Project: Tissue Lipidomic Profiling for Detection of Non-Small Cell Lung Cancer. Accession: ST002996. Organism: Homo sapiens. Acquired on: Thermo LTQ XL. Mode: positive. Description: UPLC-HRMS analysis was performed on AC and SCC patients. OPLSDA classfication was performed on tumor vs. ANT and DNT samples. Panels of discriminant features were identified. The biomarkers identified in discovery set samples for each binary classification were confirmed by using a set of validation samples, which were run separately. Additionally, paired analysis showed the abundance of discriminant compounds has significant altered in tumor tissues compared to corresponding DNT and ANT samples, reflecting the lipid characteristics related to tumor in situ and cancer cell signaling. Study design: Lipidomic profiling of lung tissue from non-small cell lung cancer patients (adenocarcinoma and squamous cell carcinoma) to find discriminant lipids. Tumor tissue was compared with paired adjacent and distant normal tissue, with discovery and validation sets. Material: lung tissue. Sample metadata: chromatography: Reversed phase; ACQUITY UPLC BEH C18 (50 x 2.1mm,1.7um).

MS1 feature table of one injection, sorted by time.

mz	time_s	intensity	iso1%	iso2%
722.5118	348	2.4e6	54	-
540.5351	348	2.3e6	39	-
884.6157	348	1.9e6	-	-
142.0861	348	1.2e6	-	-
122.0713	348	8.5e5	-	-
818.6047	349	2.8e6	-	-
532.4700	349	1.4e6	-	-
442.3999	349	1.1e6	-	-
120.0656	349	9.9e5	-	-
750.5644	352	7.4e6	45	-
728.5198	352	7.2e6	38	-
124.9999	352	6.0e6	-	-
725.5552	353	1.1e7	45	-
176.6316	354	2.0e6	-	-
707.6063	354	1.3e6	-	-
176.8826	354	8.4e5	-	-
703.0512	355	2.5e6	-	-
707.0491	355	1.4e6	-	-
124.9999	356	7.7e6	-	-
185.0572	356	4.0e6	-	-
685.5650	356	2.2e6	-	-
186.0772	356	1.0e6	-	-
775.5462	357	8.7e6	51	17
705.0846	357	1.9e6	-	-
184.0685	357	7.7e5	-	-
175.8909	358	7.1e6	-	-
176.1418	358	2.3e6	-	-
796.5854	358	1.0e6	-	-
176.0181	358	9.2e5	-	-
703.6571	361	6.5e6	38	-
703.0635	361	4.1e6	-	-
776.5826	361	3.6e6	61	-
226.1200	361	1.3e6	-	-
1024.6746	362	3.1e6	70	-
184.0671	362	9.3e5	-	-
159.0415	363	3.5e6	-	-
613.5201	363	2.1e6	-	-
166.0262	363	1.1e6	-	-
890.5746	364	1.3e6	-	-
782.6305	367	3.7e6	-	-
783.1782	367	1.6e6	-	-
195.8902	368	1.5e6	-	-
777.5527	368	1.4e6	-	-
804.5497	369	1.9e6	-	-
862.6231	370	9.4e6	52	14
195.6393	370	3.2e6	-	-
781.9773	370	1.7e6	-	-
782.4734	371	3.7e6	-	-
599.5026	371	1.7e6	-	-
704.0920	371	1.4e6	-	-
611.5398	371	1.4e6	-	-
844.6138	371	1.0e6	-	-
183.1355	374	2.8e6	-	-
202.1432	374	1.1e6	-	-
840.6220	374	9.9e5	-	-
281.2664	374	8.9e5	-	-
766.5302	375	3.5e6	-	-
183.3864	375	1.4e6	-	-
754.5348	376	2.0e6	-	-
745.5536	376	1.0e6	-	-
904.5882	377	1.8e6	-	-
733.1023	377	1.6e6	-	-
878.5752	377	1.3e6	-	-
341.3050	377	1.3e6	-	-
742.5370	377	1.2e6	-	-
757.5323	377	1.1e6	-	-
146.0598	377	1.0e6	-	-
790.5369	378	1.1e7	55	-
722.5113	378	9.3e6	49	14
765.5237	378	7.0e6	-	-
768.5867	378	2.2e6	-	-
732.0207	378	1.6e6	-	-
754.5710	378	1.3e6	-	-
738.5071	378	1.2e6	-	-
589.5184	378	1.1e6	-	-
130.0862	378	8.0e5	-	-
121.1224	379	7.5e6	-	-
816.5892	379	2.7e6	-	-
755.6062	379	1.5e6	-	-
781.6197	379	1.4e6	-	-
296.2582	379	1.2e6	-	-
731.5422	379	8.9e5	-	-
337.2734	380	3.4e6	35	-
928.5890	382	2.2e6	-	-
758.4571	383	3.4e6	-	-
817.5910	383	1.6e6	-	-
837.6079	383	1.1e6	-	-
189.6394	385	7.1e6	-	-
780.5516	385	4.3e6	-	-
758.0131	385	3.3e6	-	-
189.8902	385	2.6e6	-	-
651.5346	387	3.0e6	48	-
757.9965	389	3.9e6	47	-
758.7829	389	9.7e5	-	-
718.5359	391	3.2e6	-	-
661.5271	391	2.5e6	-	-
682.5606	391	2.1e6	-	-
758.4172	391	1.3e6	-	-
744.5544	392	3.2e6	-	-
820.5828	392	1.7e6	-	-
928.5865	392	1.0e6	-	-
784.5085	393	3.7e6	67	-
854.5734	394	9.1e6	46	15
121.1224	394	7.8e6	-	-
700.5707	394	7.6e6	43	11
683.5626	394	1.7e6	-	-
602.5233	394	1.6e6	-	-
783.9825	394	1.3e6	155	-
196.3942	394	1.2e6	-	-
759.1266	396	2.4e6	51	-
781.5534	396	2.2e6	-	-
785.1727	396	1.4e6	174	-
745.5576	396	1.2e6	-	-
184.0774	396	1.1e6	-	-
114.0663	396	1.0e6	-	-
196.1432	397	2.1e6	-	-
100.6198	397	1.3e6	-	-
907.5997	398	2.8e6	-	-
736.5110	398	2.6e6	46	-
843.6313	398	1.4e6	-	-
723.5157	399	6.5e6	-	-
842.6305	399	1.4e6	-	-
725.5256	399	1.3e6	-	-
100.5086	401	2.7e6	-	-
784.4671	401	1.1e6	-	-
146.0598	401	1.1e6	-	-
121.1224	402	9.0e6	-	-
525.5067	402	2.5e6	-	-
781.6202	402	1.4e6	-	-
100.6199	402	1.4e6	-	-
690.5423	404	7.0e6	45	10
705.6551	405	1.6e6	-	-
890.5723	405	1.4e6	-	-
765.5314	405	1.2e6	-	-
645.5438	406	1.2e6	-	-
524.5035	407	7.5e6	-	-
506.4930	407	5.9e6	42	-
599.5035	407	2.0e6	-	-
690.5072	408	5.0e6	53	-
120.0809	408	1.1e6	-	-
166.0262	408	7.6e5	-	-
124.9999	409	5.5e6	-	-
799.5481	409	1.7e6	-	-
816.5742	411	4.7e6	52	-
709.5477	411	1.3e6	-	-
731.5438	411	9.3e5	-	-
538.5189	412	7.7e5	-	-
719.5690	412	7.7e5	-	-
625.5190	413	2.4e6	38	-
328.3209	413	1.1e6	-	-
600.5064	414	1.2e6	-	-
149.0231	414	7.8e5	-	-
191.6407	415	1.2e6	-	-
100.5087	418	2.2e6	-	-
653.5487	418	2.1e6	-	-
689.5587	418	1.0e6	-	-
814.6082	420	7.8e5	-	-
749.5763	421	2.3e6	-	-
781.6209	421	1.1e6	-	-
550.5186	421	9.9e5	-	-
281.2666	421	8.7e5	-	-
554.5140	422	1.8e6	-	-
703.6380	422	1.6e6	-	-
682.5398	422	1.4e6	-	-
680.5820	422	1.4e6	63	-
698.5123	422	1.2e6	-	-
122.0812	422	1.0e6	-	-
822.5987	423	8.6e6	42	-
743.6057	423	3.5e6	32	-
587.5506	423	1.6e6	-	-
765.5308	423	1.2e6	-	-
532.5083	423	1.1e6	-	-
607.5083	423	9.7e5	-	-
749.6159	424	3.6e6	38	-
121.1225	428	9.5e6	-	-
200.1643	428	9.1e5	-	-
840.5657	429	2.6e6	-	-
100.5086	429	1.5e6	-	-
184.0775	429	9.4e5	-	-
833.5873	429	8.6e5	-	-
886.6306	430	8.6e6	58	20
613.1820	430	4.1e6	42	-
807.6362	430	3.4e6	-	-
130.0862	430	9.8e5	-	-
192.1445	431	1.4e6	-	-
775.5920	431	9.7e5	-	-
757.9968	431	8.5e5	-	-
122.1257	432	9.4e5	-	-
798.6190	434	1.8e6	-	-
824.6055	434	1.2e6	-	-
580.5288	434	1.1e6	-	-
778.5365	435	1.3e6	-	-
198.6484	436	1.5e6	-	-
429.3726	436	1.1e6	-	-
198.8992	436	8.3e5	-	-
121.1224	437	1.0e7	-	-
605.5406	437	8.8e6	19	-
602.5223	437	3.2e6	-	-
827.6626	437	2.7e6	49	-
572.4878	438	7.4e6	47	-
882.5961	438	3.6e6	-	-
662.5713	438	1.8e6	-	-
794.6681	439	2.3e6	-	-
149.0231	439	1.3e6	-	-
121.1224	441	1.0e7	-	-
775.5931	441	5.1e6	-	-
102.0917	441	3.0e6	-	-
808.6443	441	1.2e6	-	-
328.3208	441	1.1e6	-	-
342.3080	441	8.2e5	-	-
114.0663	441	7.9e5	-	-
881.5931	442	8.7e6	-	-
601.5180	442	6.9e6	-	-
116.0708	442	3.5e6	-	-
861.6192	442	2.8e6	-	-
801.5595	442	1.2e6	-	-
522.5240	442	8.9e5	-	-
815.5591	443	5.2e6	-	-
864.5664	443	4.8e6	48	-
575.5025	444	4.5e6	-	-
758.6267	444	2.3e6	-	-
743.6047	444	1.7e6	-	-
189.8903	444	7.9e5	-	-
799.6020	445	8.3e6	-	-
860.6157	445	4.5e6	-	-
800.5563	445	2.5e6	-	-
701.5573	445	1.4e6	-	-
124.9999	446	4.2e6	-	-
832.5833	446	1.7e6	-	-
296.2583	446	1.3e6	-	-
123.0553	446	1.3e6	-	-
781.5560	447	1.4e6	-	-
883.5972	447	1.1e6	-	-
228.1955	447	8.9e5	-	-
754.5362	449	1.5e6	-	-
863.5639	450	8.8e6	-	-
886.5807	450	2.7e6	-	-
912.5957	450	1.3e6	-	-
202.6471	450	1.1e6	-	-
780.5888	451	8.6e6	44	-
800.6061	451	2.3e6	-	-
738.5437	451	1.2e6	-	-
121.1225	453	9.3e6	-	-
863.6330	453	4.4e6	-	-
313.2735	453	3.0e6	-	-
337.2734	453	2.2e6	-	-
608.3924	453	1.7e6	-	-
576.5066	453	1.6e6	-	-
801.6454	453	1.2e6	-	-
251.0464	453	1.1e6	-	-
429.3722	453	1.0e6	-	-
327.0778	454	7.4e6	27	-
341.3048	454	4.1e6	-	-
384.3467	454	2.6e6	-	-
846.6366	454	1.5e6	-	-
806.6035	454	1.4e6	-	-
764.6385	454	1.2e6	-	-
786.5300	454	1.2e6	-	-
658.5400	455	6.8e6	56	-
774.6204	455	1.4e6	-	-
862.6300	457	7.8e6	-	-
777.5602	457	6.1e6	-	-
768.5531	457	5.5e6	-	-
502.2927	457	3.6e6	-	-
607.3897	457	2.8e6	-	-
340.2926	457	2.5e6	-	-
361.2732	457	2.0e6	-	-
452.3213	457	2.0e6	-	-
708.5111	457	1.8e6	-	-
368.4248	457	1.7e6	-	-
814.6121	457	1.6e6	-	-
864.6370	457	1.4e6	-	-
826.5581	457	1.4e6	-	-
707.4942	457	1.2e6	-	-
685.4346	457	8.9e5	-	-
142.0861	457	8.8e5	-	-
158.1174	457	7.9e5	-	-
583.5083	458	4.6e6	37	-
694.4955	458	2.3e6	-	-
184.0685	458	1.3e6	-	-
181.1291	458	1.2e6	-	-
495.2656	458	1.2e6	-	-
364.2601	458	1.1e6	-	-
122.0813	459	1.3e6	-	-
1076.0304	460	9.2e6	85	34
502.4979	460	8.8e6	37	-
560.5008	460	3.9e6	-	-
484.2822	460	2.4e6	-	-
130.1250	460	1.1e6	-	-
745.5507	460	9.9e5	-	-
114.0664	460	8.6e5	-	-
134.6276	461	1.5e6	-	-
739.5821	463	1.9e6	-	-
757.5543	464	3.2e6	-	-
184.0775	464	1.0e6	-	-
734.4621	466	4.1e6	-	-
736.1224	466	2.0e6	-	-
183.7668	466	1.1e6	-	-
735.6279	467	6.5e6	-	-
183.6395	468	7.7e6	-	-
183.8904	468	2.8e6	-	-
734.0375	470	3.5e6	-	-
738.5808	471	1.0e7	-	-
734.6573	471	8.0e6	-	-
124.9999	473	6.6e6	-	-
546.5246	475	4.9e6	27	-
564.5338	476	5.8e6	45	-
734.0253	477	3.9e6	43	-
634.5388	477	2.2e6	43	-
734.7934	478	1.4e6	151	-
339.2892	480	3.9e6	28	-
369.3513	480	8.8e5	-	-
754.5348	481	2.9e6	-	-
906.6054	481	2.7e6	-	-
629.5482	481	2.4e6	-	-
609.5239	481	1.3e6	-	-
630.5522	483	1.7e6	-	-
838.5573	486	9.6e6	57	-
226.1201	486	1.5e6	-	-
746.5338	487	2.9e6	58	-
190.1433	488	3.9e6	-	-
190.3941	488	1.8e6	-	-
776.5547	489	8.6e6	-	-
760.0112	489	2.4e6	52	-
761.1760	489	1.5e6	195	-
706.5736	492	2.4e6	-	-
754.5678	492	1.2e6	-	-
760.5125	494	8.3e6	-	-
760.6425	494	6.8e6	38	-
728.5487	494	3.2e6	-	-
730.5384	494	3.1e6	-	-
721.5577	494	1.4e6	-	-
341.3046	494	1.1e6	-	-
769.5562	495	6.1e6	25	-
591.5342	495	1.8e6	-	-
202.6471	495	1.3e6	-	-
763.5407	495	1.1e6	-	-
832.5775	495	9.1e5	-	-
782.6042	496	4.2e6	-	-
866.5895	496	2.9e6	44	-
731.5397	497	1.9e6	-	-
818.6030	497	1.9e6	-	-
798.6001	497	1.4e6	-	-
114.0915	497	8.0e5	-	-
747.5714	498	2.8e6	-	-
655.5665	498	2.6e6	-	-
774.5421	498	1.6e6	-	-
757.5531	498	1.4e6	-	-
792.5840	498	1.4e6	-	-
123.0553	498	1.0e6	-	-
547.5284	498	1.0e6	-	-
794.5669	499	9.3e6	42	19
121.1225	499	7.5e6	-	-
769.5918	499	5.0e6	-	-
716.5203	499	3.1e6	-	-
811.6645	499	3.0e6	-	-
906.6034	499	1.9e6	-	-
767.5381	499	1.9e6	-	-
863.6339	499	1.7e6	-	-
933.6266	499	1.6e6	-	-
734.0205	499	1.5e6	-	-
518.4935	499	1.3e6	-	-
749.5301	501	1.9e6	-	-
735.1181	501	1.5e6	-	-
932.6235	502	1.6e6	-	-
703.5437	502	1.2e6	-	-
369.3515	502	9.9e5	-	-
780.5877	504	9.1e5	-	-
656.5695	505	1.7e6	-	-
717.5226	505	1.4e6	-	-
785.9844	506	2.1e6	131	-
196.8980	507	2.1e6	-	-
856.5917	507	1.8e6	-	-
743.5787	507	1.7e6	-	-
122.0813	507	9.7e5	-	-
658.5410	509	1.7e6	-	-
196.6473	511	5.1e6	-	-
787.6657	511	4.8e6	-	-
786.5034	511	4.7e6	-	-
760.6140	511	3.6e6	-	-
788.2138	511	1.3e6	-	-
787.1918	512	2.6e6	-	-
775.5459	512	1.5e6	-	-
880.5876	512	1.4e6	-	-
857.5948	512	1.2e6	-	-
184.0776	512	9.2e5	-	-
904.5886	514	3.1e6	65	-
813.5444	514	2.2e6	-	-
551.5035	514	1.9e6	-	-
806.5660	514	1.2e6	-	-
764.5411	515	8.1e6	50	-
887.5643	515	1.5e6	-	-
660.5528	515	9.4e5	-	-
786.6612	516	1.1e7	-	-
834.6016	516	4.3e6	-	-
862.6281	516	2.5e6	-	-
665.4589	516	1.6e6	-	-
717.5900	516	1.4e6	-	-
788.6820	516	1.4e6	-	-
788.1975	516	1.1e6	-	-
